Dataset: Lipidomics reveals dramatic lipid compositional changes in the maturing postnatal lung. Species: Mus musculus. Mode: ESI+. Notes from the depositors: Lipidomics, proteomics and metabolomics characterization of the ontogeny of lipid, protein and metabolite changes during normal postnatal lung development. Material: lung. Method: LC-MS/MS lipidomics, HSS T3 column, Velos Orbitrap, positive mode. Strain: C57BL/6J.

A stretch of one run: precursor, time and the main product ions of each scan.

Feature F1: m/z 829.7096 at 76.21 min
(183.9733 : 100)  (811.6931 : 36)  (770.5432 : 14)  (771.6260 : 4)
(688.8359 : 4)  (812.7452 : 3)  (465.2911 : 3)  (573.7028 : 3)
(185.1103 : 2)  (769.5728 : 2)  (575.5682 : 2)  (299.1576 : 2)
(810.6868 : 2)  (755.7413 : 1)  (563.3168 : 1)  (509.5942 : 1)
(627.6398 : 1)  (772.6602 : 1)  (793.7416 : 1)  (667.6970 : 1)

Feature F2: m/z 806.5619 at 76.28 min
(183.9953 : 100)  (748.5480 : 34)  (747.5597 : 30)  (788.7285 : 26)
(682.7223 : 19)  (665.6151 : 14)  (789.6302 : 8)  (664.3075 : 5)
(623.5024 : 4)  (683.6481 : 4)  (390.3887 : 3)  (770.8488 : 3)
(749.5562 : 3)  (535.5485 : 3)  (771.6802 : 3)  (772.7631 : 3)
(746.6062 : 2)  (469.3900 : 2)  (730.7982 : 2)  (787.8580 : 2)
(626.5856 : 2)  (549.5688 : 2)  (624.6204 : 2)  (185.1150 : 2)
(478.5044 : 2)  (400.2182 : 2)  (732.5441 : 2)  (653.3423 : 2)

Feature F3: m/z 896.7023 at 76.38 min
(551.5332 : 100)  (879.7598 : 84)  (623.5276 : 34)  (575.5202 : 34)
(183.9862 : 29)  (599.5428 : 28)  (577.6117 : 13)  (878.7266 : 12)
(601.5915 : 9)  (597.5431 : 7)  (861.7902 : 6)  (313.3202 : 5)
(549.5099 : 5)  (311.1962 : 5)  (625.6124 : 4)  (880.5355 : 3)
(184.9380 : 3)  (651.5956 : 3)  (550.9129 : 2)  (293.2713 : 2)
(837.7545 : 2)  (711.7013 : 2)  (624.5571 : 2)  (608.6437 : 2)
(337.2834 : 2)  (269.2790 : 2)  (552.5231 : 2)  (836.7260 : 2)

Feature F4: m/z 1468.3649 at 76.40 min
(1451.3564 : 100)  (734.6508 : 95)  (748.6443 : 72)  (733.5144 : 47)
(1401.5076 : 40)  (946.6279 : 38)  (569.1331 : 37)  (1321.0884 : 36)
(1450.2854 : 33)  (1369.5262 : 32)  (805.7168 : 31)  (1232.2635 : 27)
(1381.2036 : 25)  (747.7859 : 25)  (735.5815 : 23)  (1312.9180 : 23)
(1434.5018 : 22)  (917.5741 : 19)  (762.7153 : 13)  (645.7122 : 11)
(531.5067 : 9)  (707.8421 : 7)  (1023.0880 : 7)

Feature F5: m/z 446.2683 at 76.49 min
(100.1115 : 100)  (360.0263 : 22)  (428.3762 : 7)  (128.1079 : 6)
(92.8657 : 6)  (234.8009 : 5)  (438.2366 : 5)  (281.0672 : 5)
(240.7776 : 5)

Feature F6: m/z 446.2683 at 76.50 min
(430.0913 : 100)  (428.3539 : 41)  (429.2902 : 41)  (99.9812 : 14)
(431.0397 : 10)  (411.3346 : 10)  (386.3229 : 9)  (388.3002 : 7)
(387.3654 : 7)  (329.3255 : 5)  (263.2321 : 5)  (288.1539 : 4)
(418.4020 : 4)  (341.7101 : 4)  (186.9461 : 4)  (275.1559 : 3)
(243.2086 : 3)  (394.2769 : 3)  (308.1975 : 3)  (389.3433 : 3)
(405.0318 : 3)  (298.8975 : 3)  (252.1428 : 3)  (193.2272 : 3)
(123.1527 : 2)  (139.1028 : 2)  (258.1982 : 2)  (115.1482 : 2)

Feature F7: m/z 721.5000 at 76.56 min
(184.0231 : 100)  (703.6174 : 54)  (661.5359 : 34)  (597.5787 : 23)
(184.9778 : 21)  (704.6224 : 19)  (580.6486 : 15)  (537.4382 : 14)
(483.3908 : 12)  (685.5756 : 10)  (497.4835 : 8)  (479.5275 : 8)
(357.2106 : 7)  (225.2416 : 6)  (576.3093 : 6)  (325.1711 : 6)
(533.4248 : 6)  (680.7466 : 6)  (663.6886 : 6)  (609.5800 : 6)
(303.1422 : 5)  (664.5206 : 5)  (465.4631 : 5)  (293.2679 : 5)
(663.0044 : 5)  (647.4680 : 5)  (493.5451 : 4)  (627.4542 : 4)

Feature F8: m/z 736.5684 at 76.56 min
(184.0721 : 100)  (185.0757 : 24)  (186.0764 : 10)  (736.5640 : 2)
(124.9991 : 2)

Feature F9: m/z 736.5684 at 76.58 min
(184.0470 : 100)  (185.0208 : 32)  (718.6725 : 14)  (186.0540 : 11)
(439.3757 : 8)  (663.4934 : 7)  (498.3998 : 6)  (480.3518 : 4)
(719.6744 : 4)  (701.7108 : 4)  (676.3867 : 3)  (678.7321 : 2)
(552.4806 : 2)  (595.6027 : 2)  (519.5838 : 2)  (618.5006 : 2)
(699.8698 : 2)  (547.5245 : 2)  (523.7912 : 2)  (465.3849 : 2)
(679.5641 : 1)  (341.2911 : 1)  (700.5635 : 1)  (166.0072 : 1)
(510.4842 : 1)  (677.1552 : 1)  (491.5255 : 1)  (398.4683 : 1)

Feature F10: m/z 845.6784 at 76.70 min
(183.9910 : 100)  (827.6996 : 15)  (184.9719 : 14)  (828.7939 : 13)
(704.6454 : 4)  (600.6104 : 3)  (810.7369 : 2)  (548.6487 : 2)
(786.6859 : 2)  (185.9063 : 2)  (785.6580 : 2)  (504.4917 : 1)
(660.6987 : 1)  (599.5636 : 1)

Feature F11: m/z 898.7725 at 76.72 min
(881.7858 : 100)  (599.5583 : 37)  (577.5471 : 29)  (601.6282 : 29)
(625.5483 : 27)  (551.5643 : 16)  (603.6109 : 7)  (880.9142 : 6)
(863.8325 : 6)  (552.6210 : 5)  (575.5183 : 4)  (882.6697 : 4)
(313.2403 : 4)  (597.5801 : 3)  (553.6488 : 2)  (653.8694 : 2)
(579.6515 : 2)  (626.5200 : 2)  (287.1653 : 2)  (184.0421 : 2)
(600.4781 : 2)  (779.4471 : 2)  (339.3199 : 2)  (624.5826 : 2)
(627.3523 : 1)  (578.6022 : 1)  (576.6188 : 1)  (549.5971 : 1)

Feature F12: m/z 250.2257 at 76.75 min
(138.0887 : 100)  (193.1437 : 52)  (178.1302 : 52)  (179.1171 : 30)
(153.1765 : 24)  (190.1332 : 24)  (232.2290 : 23)  (140.1322 : 23)
(233.1957 : 16)  (194.0276 : 4)  (208.1862 : 4)  (139.1120 : 3)
(176.1757 : 3)  (174.0185 : 3)  (175.0043 : 3)  (205.1683 : 2)
(191.0928 : 2)  (204.2205 : 2)  (111.1328 : 2)  (98.1377 : 2)
(158.1800 : 2)  (152.0831 : 2)  (207.2442 : 2)  (113.1441 : 1)
(134.0532 : 1)  (179.7825 : 1)  (206.1358 : 1)  (153.9606 : 1)

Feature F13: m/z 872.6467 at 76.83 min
(855.7539 : 100)  (599.5051 : 50)  (575.5038 : 49)  (551.6113 : 29)
(184.0180 : 23)  (573.4297 : 18)  (577.5111 : 13)  (854.8386 : 12)
(601.6018 : 11)  (185.0661 : 8)  (837.7855 : 8)  (210.2454 : 7)
(549.6425 : 4)  (687.7383 : 4)  (287.2452 : 4)  (600.5677 : 4)
(313.3301 : 3)  (186.0592 : 3)  (269.2421 : 3)  (576.3157 : 2)
(627.6189 : 2)  (771.6415 : 2)  (633.5715 : 2)  (523.5704 : 2)
(603.5840 : 2)  (261.2762 : 2)  (571.4498 : 2)  (856.7411 : 2)

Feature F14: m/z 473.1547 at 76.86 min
(195.0346 : 100)  (237.0813 : 36)  (116.9673 : 16)  (417.2165 : 14)
(361.1536 : 10)  (103.0748 : 9)  (100.1115 : 4)  (305.0924 : 2)
(269.1586 : 2)  (167.1528 : 2)  (411.8869 : 2)  (328.1378 : 2)
(465.8361 : 1)  (256.1693 : 1)  (368.0721 : 1)  (136.8842 : 1)
(137.9282 : 1)

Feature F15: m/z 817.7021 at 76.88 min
(183.9610 : 100)  (799.8823 : 20)  (184.8945 : 17)  (800.9006 : 6)
(799.2467 : 5)  (185.9617 : 4)  (775.5571 : 2)  (676.6367 : 2)
(758.6941 : 2)  (759.5942 : 1)  (715.8040 : 1)  (781.8654 : 1)
(782.6699 : 1)  (757.8905 : 1)

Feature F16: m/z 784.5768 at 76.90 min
(184.0099 : 100)  (725.5635 : 22)  (726.6014 : 12)  (766.7969 : 10)
(185.0898 : 7)  (643.6234 : 6)  (767.6737 : 5)  (724.7262 : 4)
(601.6405 : 4)  (749.7761 : 2)  (723.9708 : 2)  (765.6742 : 2)
(739.8237 : 2)  (579.5990 : 2)  (708.5624 : 2)  (728.0364 : 1)
(596.6257 : 1)  (498.8060 : 1)  (685.9808 : 1)  (483.4537 : 1)
(748.6160 : 1)  (482.2907 : 1)  (186.0519 : 1)  (426.2809 : 1)
(686.6626 : 1)  (253.2120 : 1)

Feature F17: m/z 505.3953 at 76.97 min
(487.4155 : 100)  (488.3553 : 55)  (445.2653 : 23)  (489.1208 : 13)
(364.3556 : 11)  (470.2827 : 11)  (447.4628 : 10)  (486.4722 : 9)
(307.3026 : 8)  (469.3902 : 8)  (283.1597 : 8)  (407.4309 : 7)
(417.2525 : 7)  (280.9710 : 7)  (451.2936 : 7)  (282.0992 : 6)
(403.2167 : 5)  (432.3843 : 5)  (401.2869 : 5)  (349.3323 : 5)
(379.3943 : 5)  (375.3398 : 4)  (165.0944 : 4)  (460.5393 : 4)
(475.5335 : 4)  (473.5735 : 4)  (462.3628 : 4)  (222.9811 : 4)

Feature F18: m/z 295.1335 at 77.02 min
(277.1034 : 100)  (237.0587 : 48)  (238.1883 : 30)  (235.1848 : 24)
(278.2164 : 23)  (252.2122 : 17)  (223.1431 : 13)  (222.1903 : 11)
(253.1213 : 10)  (179.1196 : 9)  (259.1318 : 7)  (221.1863 : 7)
(123.1075 : 7)  (165.1094 : 7)  (139.0777 : 6)  (251.2213 : 6)
(156.1877 : 6)  (195.0638 : 5)  (140.0543 : 5)  (249.1066 : 5)
(209.2248 : 5)  (97.1274 : 5)  (234.1524 : 5)  (220.1545 : 5)
(149.1140 : 5)  (196.1671 : 5)  (191.1500 : 4)  (236.2236 : 4)

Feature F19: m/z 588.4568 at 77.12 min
(570.4833 : 100)  (571.4844 : 56)  (142.1528 : 37)  (528.3305 : 22)
(530.3647 : 19)  (325.1069 : 13)  (527.3484 : 12)  (382.4123 : 12)
(553.3619 : 12)  (340.2547 : 11)  (558.2351 : 10)  (313.0161 : 9)
(489.5206 : 9)  (255.1279 : 9)  (560.3944 : 9)  (505.4585 : 8)
(254.2020 : 8)  (483.2863 : 7)  (417.0597 : 7)  (251.2582 : 7)
(307.1869 : 6)  (529.5562 : 6)  (458.3315 : 6)  (196.1140 : 6)
(514.5296 : 6)  (299.1147 : 6)  (543.9987 : 6)  (415.4273 : 6)

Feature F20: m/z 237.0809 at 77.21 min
(116.9673 : 100)  (196.0379 : 92)  (195.0347 : 47)  (117.9707 : 46)
(178.1217 : 11)  (134.9774 : 5)  (135.9796 : 3)

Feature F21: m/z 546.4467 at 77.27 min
(447.3294 : 100)  (529.3893 : 47)  (528.3404 : 35)  (530.3739 : 8)
(486.3719 : 6)  (156.1654 : 6)  (488.4059 : 5)  (487.3618 : 3)
(391.2723 : 3)  (237.1199 : 3)  (489.4339 : 3)  (511.3279 : 3)
(403.4232 : 3)  (310.2636 : 3)  (434.3379 : 3)  (383.3513 : 2)
(471.4123 : 2)  (255.1899 : 2)  (341.3166 : 2)  (163.1619 : 2)
(409.3865 : 2)  (269.9940 : 2)  (184.1401 : 2)  (303.2498 : 2)
(153.1135 : 2)  (513.4186 : 2)  (169.1557 : 2)  (209.0515 : 2)

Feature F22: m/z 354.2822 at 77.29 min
(103.0614 : 100)  (175.0614 : 63)  (337.2049 : 31)  (336.3471 : 7)
(267.0559 : 2)

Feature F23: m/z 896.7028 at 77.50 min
(879.7491 : 100)  (551.5944 : 92)  (184.0009 : 56)  (623.5621 : 36)
(599.5260 : 35)  (575.5845 : 26)  (879.0658 : 17)  (577.5172 : 17)
(597.4973 : 10)  (861.8007 : 8)  (549.5642 : 6)  (601.5814 : 6)
(311.2991 : 5)  (550.5813 : 5)  (711.8466 : 4)  (625.5457 : 4)
(837.7474 : 3)  (313.2434 : 3)  (293.3317 : 3)  (877.9052 : 3)
(563.6428 : 3)  (811.5359 : 2)  (714.0056 : 2)  (287.1955 : 2)
(651.7543 : 2)  (499.4498 : 2)  (880.6523 : 2)  (838.7289 : 2)

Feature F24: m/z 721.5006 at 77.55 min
(184.0189 : 100)  (703.6571 : 61)  (185.0664 : 35)  (661.5177 : 20)
(597.5714 : 18)  (537.5784 : 15)  (575.5289 : 15)  (580.7805 : 14)
(663.5652 : 13)  (497.5229 : 12)  (552.6205 : 11)  (704.5574 : 10)
(591.4955 : 8)  (483.3485 : 8)  (645.6421 : 8)  (522.9298 : 8)
(465.3717 : 7)  (605.5767 : 7)  (665.5696 : 7)  (337.3800 : 6)
(675.5137 : 6)  (647.0212 : 5)  (186.2068 : 5)  (664.5748 : 5)
(291.0927 : 4)  (298.0573 : 4)  (384.1762 : 4)  (555.6198 : 4)

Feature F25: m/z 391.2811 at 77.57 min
(279.1332 : 100)  (148.9829 : 83)  (113.1007 : 27)  (167.0022 : 23)
(260.8647 : 17)  (373.3170 : 14)  (374.3022 : 4)  (333.2102 : 3)
(331.1424 : 3)  (251.1477 : 2)  (294.1564 : 1)  (279.9791 : 1)
(232.9473 : 1)  (197.1850 : 1)  (332.3549 : 1)  (291.2083 : 1)

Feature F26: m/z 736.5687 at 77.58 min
(184.0721 : 100)  (185.0756 : 26)  (186.0763 : 11)  (736.5635 : 2)
(124.9991 : 2)

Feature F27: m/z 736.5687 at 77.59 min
(183.9987 : 100)  (185.0654 : 28)  (718.7112 : 21)  (663.5386 : 8)
(186.0649 : 7)  (439.4337 : 5)  (719.5963 : 5)  (701.8046 : 5)
(595.5013 : 4)  (519.4418 : 3)  (678.4941 : 3)  (552.5734 : 3)
(498.5172 : 3)  (491.4947 : 2)  (718.0807 : 2)  (612.7426 : 2)
(480.4492 : 2)  (496.2284 : 2)  (677.4073 : 2)  (596.5131 : 2)
(681.9470 : 1)  (497.3866 : 1)  (376.2142 : 1)  (637.5338 : 1)
(507.4710 : 1)  (660.4933 : 1)  (290.2535 : 1)  (485.2719 : 1)

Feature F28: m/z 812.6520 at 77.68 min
(184.0168 : 100)  (794.6729 : 19)  (671.6704 : 12)  (184.9556 : 11)
(754.6755 : 11)  (753.5632 : 9)  (627.5896 : 5)  (795.5863 : 5)
(539.5634 : 3)  (752.4958 : 2)  (769.7386 : 2)  (629.7211 : 2)
(632.6418 : 2)  (186.1160 : 2)  (509.4222 : 1)  (769.0491 : 1)
(682.3784 : 1)  (777.7587 : 1)  (736.3545 : 1)  (649.7255 : 1)
(784.9974 : 1)

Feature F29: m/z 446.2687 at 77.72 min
(430.0431 : 100)  (429.2075 : 67)  (428.1804 : 56)  (100.0629 : 15)
(388.0803 : 14)  (386.3080 : 12)  (329.2795 : 9)  (370.1953 : 9)
(410.3428 : 9)  (252.2570 : 8)  (430.8430 : 8)  (139.1022 : 6)
(123.0343 : 6)  (418.3048 : 6)  (411.3557 : 6)  (437.8267 : 6)
(248.2167 : 5)  (307.1752 : 5)  (290.1086 : 5)  (369.2891 : 4)
(358.2873 : 4)  (295.2096 : 4)  (403.3161 : 4)  (299.1836 : 4)
(273.2050 : 4)  (342.1786 : 3)  (389.3763 : 3)  (371.1967 : 3)

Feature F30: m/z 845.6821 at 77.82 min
(183.9725 : 100)  (184.9480 : 16)  (827.8188 : 15)  (828.8580 : 8)
(600.6328 : 4)  (704.7444 : 3)  (186.0979 : 2)  (523.4517 : 2)
(547.5558 : 2)  (786.7261 : 2)  (809.7252 : 2)  (589.4458 : 2)
(581.3202 : 2)  (548.6174 : 2)  (802.7885 : 1)  (574.5323 : 1)
(787.6244 : 1)  (810.6764 : 1)  (580.4491 : 1)  (572.4060 : 1)
(659.9136 : 1)  (579.4503 : 1)  (524.4597 : 1)

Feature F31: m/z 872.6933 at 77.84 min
(855.7687 : 100)  (575.5696 : 46)  (599.5303 : 42)  (551.5055 : 26)
(184.0241 : 26)  (573.5415 : 13)  (601.5957 : 9)  (577.6205 : 8)
(854.6586 : 8)  (185.0494 : 8)  (837.8358 : 5)  (687.6820 : 4)
(837.0967 : 3)  (287.3384 : 3)  (731.6072 : 3)  (210.1741 : 2)
(856.9877 : 2)  (549.5442 : 2)  (552.6244 : 2)  (607.6240 : 2)
(812.9423 : 2)  (313.3169 : 2)  (269.2713 : 2)  (590.6334 : 2)
(703.7413 : 1)  (627.8080 : 1)  (600.5231 : 1)  (804.1532 : 1)

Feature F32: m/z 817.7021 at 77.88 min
(184.0262 : 100)  (799.7500 : 17)  (185.0168 : 14)  (800.7788 : 4)
(186.0090 : 4)  (676.6333 : 4)  (799.0333 : 2)  (759.5465 : 2)
(774.6812 : 2)  (757.8300 : 2)  (758.6686 : 2)  (775.6049 : 1)
(675.6465 : 1)  (809.2810 : 1)  (677.5656 : 1)  (760.8964 : 1)

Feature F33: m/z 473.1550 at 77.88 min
(195.0348 : 100)  (237.0815 : 29)  (116.9674 : 22)  (417.2169 : 18)
(361.1544 : 14)  (103.0749 : 11)  (167.1537 : 3)  (100.1120 : 3)
(134.9778 : 2)  (305.0938 : 2)  (433.4791 : 2)  (198.8655 : 2)
(373.8238 : 2)  (192.0544 : 2)  (453.7452 : 2)  (286.1941 : 1)
(186.2056 : 1)  (264.8692 : 1)

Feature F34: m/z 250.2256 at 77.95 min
(138.0664 : 100)  (178.1349 : 58)  (193.1070 : 44)  (190.1729 : 29)
(179.2091 : 28)  (232.1956 : 25)  (153.0551 : 23)  (140.1304 : 22)
(233.2120 : 7)  (208.0900 : 5)  (192.1484 : 4)  (191.1070 : 3)
(139.1248 : 3)  (152.1043 : 2)  (163.1217 : 2)  (123.0891 : 2)
(209.2026 : 1)  (124.0137 : 1)  (210.0952 : 1)  (174.0499 : 1)
(175.0408 : 1)  (205.1577 : 1)  (172.0969 : 1)  (180.1218 : 1)
(222.2657 : 1)

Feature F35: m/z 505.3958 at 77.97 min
(487.3541 : 100)  (488.3475 : 49)  (447.3603 : 35)  (445.1239 : 30)
(364.2697 : 23)  (446.2670 : 14)  (417.3416 : 14)  (431.3206 : 13)
(422.8176 : 12)  (253.2257 : 11)  (389.2283 : 11)  (283.1085 : 11)
(347.2120 : 10)  (469.3443 : 10)  (239.1959 : 10)  (299.2148 : 9)
(182.0694 : 9)  (411.3555 : 9)  (489.3289 : 8)  (367.2639 : 8)
(429.1900 : 8)  (402.2422 : 8)  (365.4166 : 8)  (221.1109 : 7)
(433.1557 : 7)  (141.1219 : 7)  (207.1039 : 7)  (426.9498 : 7)

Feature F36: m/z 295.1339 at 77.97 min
(138.1272 : 100)  (139.1293 : 93)  (123.0794 : 77)  (253.0750 : 70)
(235.1766 : 65)  (245.1098 : 60)  (277.1950 : 55)  (235.8981 : 53)
(151.0563 : 51)  (113.8869 : 50)  (225.1414 : 50)  (166.0482 : 45)
(166.0570 : 44)

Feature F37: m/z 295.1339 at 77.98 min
(237.0937 : 100)  (277.2372 : 90)  (223.1896 : 23)  (238.2487 : 22)
(235.1495 : 21)  (236.1670 : 15)  (222.2379 : 15)  (278.2483 : 15)
(259.2935 : 14)  (252.2744 : 10)  (253.2337 : 8)  (249.1715 : 6)
(140.1169 : 6)  (267.1988 : 6)  (197.2528 : 5)  (221.2649 : 5)
(231.2523 : 5)  (179.1406 : 5)  (220.2578 : 4)  (151.1783 : 4)
(157.0679 : 4)  (193.2039 : 4)  (182.1406 : 4)  (109.1326 : 4)
(194.0865 : 4)  (207.1264 : 3)  (203.1712 : 3)  (169.1062 : 3)

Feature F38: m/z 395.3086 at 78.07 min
(377.2776 : 100)  (335.3300 : 27)  (378.2910 : 26)  (337.1947 : 18)
(349.2831 : 11)  (151.1600 : 10)  (359.3174 : 9)  (334.7077 : 9)
(353.2304 : 8)  (360.2503 : 8)  (213.2141 : 7)  (338.2136 : 7)
(251.2085 : 6)  (193.1404 : 6)  (323.1458 : 6)  (351.1918 : 6)
(333.2576 : 5)  (281.3156 : 5)  (123.0487 : 5)  (219.0386 : 5)
(283.2147 : 5)  (319.1504 : 5)  (317.1929 : 5)  (339.2735 : 5)
(310.0935 : 4)  (179.1784 : 4)  (222.2283 : 4)  (169.1660 : 4)

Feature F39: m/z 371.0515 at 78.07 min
(195.0349 : 100)  (116.9674 : 15)  (355.0681 : 14)  (285.0081 : 13)
(329.0056 : 11)  (310.9948 : 8)  (268.9478 : 8)  (371.0520 : 6)
(353.0419 : 4)  (159.0143 : 3)  (192.8961 : 3)  (252.9545 : 2)
(118.9830 : 2)  (161.0298 : 2)  (106.0859 : 1)  (184.8548 : 1)
(295.0003 : 1)

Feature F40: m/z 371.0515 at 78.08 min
(355.0240 : 100)  (328.9351 : 14)  (353.2140 : 10)  (259.1964 : 6)
(194.9670 : 3)  (147.0226 : 2)  (352.2984 : 2)  (241.1682 : 2)
(294.9852 : 2)  (355.8844 : 2)  (129.0016 : 2)  (311.1339 : 2)
(313.2236 : 1)

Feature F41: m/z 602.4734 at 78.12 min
(584.5031 : 100)  (585.4271 : 43)  (544.4052 : 42)  (156.0740 : 19)
(542.5264 : 15)  (543.4709 : 14)  (528.4561 : 13)  (558.5958 : 11)
(142.1053 : 10)  (586.3881 : 9)  (263.2387 : 8)  (526.2598 : 8)
(594.3919 : 7)  (336.3850 : 7)  (439.9385 : 7)  (404.2667 : 6)
(452.3038 : 6)  (555.2847 : 6)  (234.1666 : 6)  (358.3710 : 6)
(416.2383 : 6)  (299.1757 : 6)  (403.4685 : 6)  (252.3031 : 6)
(560.2601 : 6)  (383.3633 : 5)  (583.5698 : 5)  (319.2302 : 5)

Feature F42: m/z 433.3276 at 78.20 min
(98.9838 : 100)  (149.0225 : 24)  (210.9487 : 16)  (208.9520 : 13)
(433.3310 : 5)  (100.1115 : 2)  (166.0594 : 2)  (212.9436 : 2)
(123.1169 : 2)  (429.1690 : 1)  (195.0272 : 1)  (393.1792 : 1)
(109.1004 : 1)  (404.0458 : 1)  (209.1257 : 1)  (179.1561 : 1)
(387.2683 : 1)  (282.8044 : 1)

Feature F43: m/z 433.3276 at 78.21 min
(289.1164 : 100)  (275.0808 : 97)  (320.8747 : 78)  (322.8167 : 59)
(141.0671 : 53)  (127.0969 : 51)  (415.3413 : 37)  (293.1846 : 30)
(307.2284 : 30)  (149.0553 : 17)  (416.4064 : 14)  (99.0978 : 13)
(318.9814 : 12)  (210.9770 : 11)  (323.8942 : 9)  (373.2903 : 8)
(209.0876 : 5)  (397.2173 : 5)  (375.1750 : 5)  (376.1649 : 5)
(398.2998 : 4)  (239.1019 : 3)  (374.1161 : 3)  (307.8982 : 3)
(297.1318 : 3)  (405.3014 : 3)  (167.1488 : 3)  (423.9347 : 3)

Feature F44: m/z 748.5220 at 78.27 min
(364.2401 : 100)  (385.2905 : 36)  (730.6672 : 19)  (184.0301 : 8)
(607.6294 : 7)  (365.0349 : 4)  (388.3065 : 4)  (266.2740 : 3)
(390.3199 : 2)  (705.3947 : 2)  (731.7690 : 2)  (690.6276 : 1)
(606.6272 : 1)  (184.9358 : 1)

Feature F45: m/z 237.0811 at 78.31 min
(196.0380 : 100)  (116.9673 : 60)  (195.0346 : 52)  (117.9707 : 30)
(178.1211 : 6)  (184.0714 : 5)  (134.9783 : 5)  (143.1555 : 3)
(106.8945 : 3)  (130.1454 : 3)  (129.8909 : 2)

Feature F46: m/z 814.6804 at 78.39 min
(184.0382 : 100)  (796.7500 : 27)  (185.0113 : 13)  (673.6895 : 8)
(771.5619 : 5)  (756.6891 : 3)  (797.7985 : 3)  (674.6339 : 2)
(629.6561 : 2)  (754.6249 : 1)  (755.7363 : 1)  (772.5476 : 1)

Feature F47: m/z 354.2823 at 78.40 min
(103.0282 : 100)  (175.0353 : 60)  (337.2267 : 34)  (336.2862 : 7)
(266.9739 : 2)  (294.1322 : 1)

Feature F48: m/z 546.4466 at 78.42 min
(529.4869 : 100)  (447.2513 : 83)  (528.4114 : 67)  (511.3519 : 18)
(488.2841 : 15)  (487.4240 : 12)  (537.9191 : 11)  (470.1868 : 9)
(459.3657 : 9)  (503.4210 : 8)  (310.1503 : 6)  (509.5119 : 6)
(530.3495 : 6)  (351.2431 : 6)  (451.2738 : 6)  (210.2172 : 6)
(428.9370 : 5)  (309.3706 : 5)  (510.2978 : 5)  (473.5111 : 5)
(379.2783 : 5)  (335.2708 : 5)  (199.1757 : 5)  (485.3994 : 5)
(307.2680 : 4)  (434.2104 : 4)  (486.3755 : 4)  (489.1838 : 4)

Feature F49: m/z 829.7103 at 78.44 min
(184.0174 : 100)  (811.7202 : 35)  (770.6075 : 14)  (688.7324 : 6)
(771.5034 : 6)  (812.4979 : 3)  (769.6941 : 2)  (545.5952 : 2)
(646.6293 : 2)  (786.8398 : 2)  (647.6625 : 1)  (184.8176 : 1)
(310.3831 : 1)  (577.4797 : 1)  (757.7025 : 1)  (787.7277 : 1)
(741.8394 : 1)

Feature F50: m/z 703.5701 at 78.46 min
(184.0641 : 100)  (685.5682 : 28)  (364.2410 : 11)  (365.3233 : 9)
(686.5244 : 5)  (340.3610 : 4)  (339.2990 : 3)  (645.6078 : 2)
(627.4636 : 2)  (643.7269 : 2)  (606.4991 : 1)  (391.3859 : 1)
(399.2590 : 1)  (366.0667 : 1)  (667.5068 : 1)  (463.4164 : 1)

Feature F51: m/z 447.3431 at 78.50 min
(290.0839 : 100)  (141.0753 : 83)  (289.0814 : 68)  (142.0648 : 45)
(308.1479 : 28)  (85.0600 : 24)  (99.1182 : 21)  (307.1429 : 19)
(430.2075 : 14)  (431.2203 : 8)  (100.1176 : 8)  (149.0229 : 6)
(432.1024 : 4)  (412.2928 : 3)  (139.9279 : 2)  (390.2151 : 2)
(439.9470 : 2)  (308.7598 : 2)  (373.1570 : 2)  (413.2408 : 1)
(149.9811 : 1)  (165.0902 : 1)  (371.0208 : 1)  (113.0427 : 1)
(388.2181 : 1)  (291.1892 : 1)
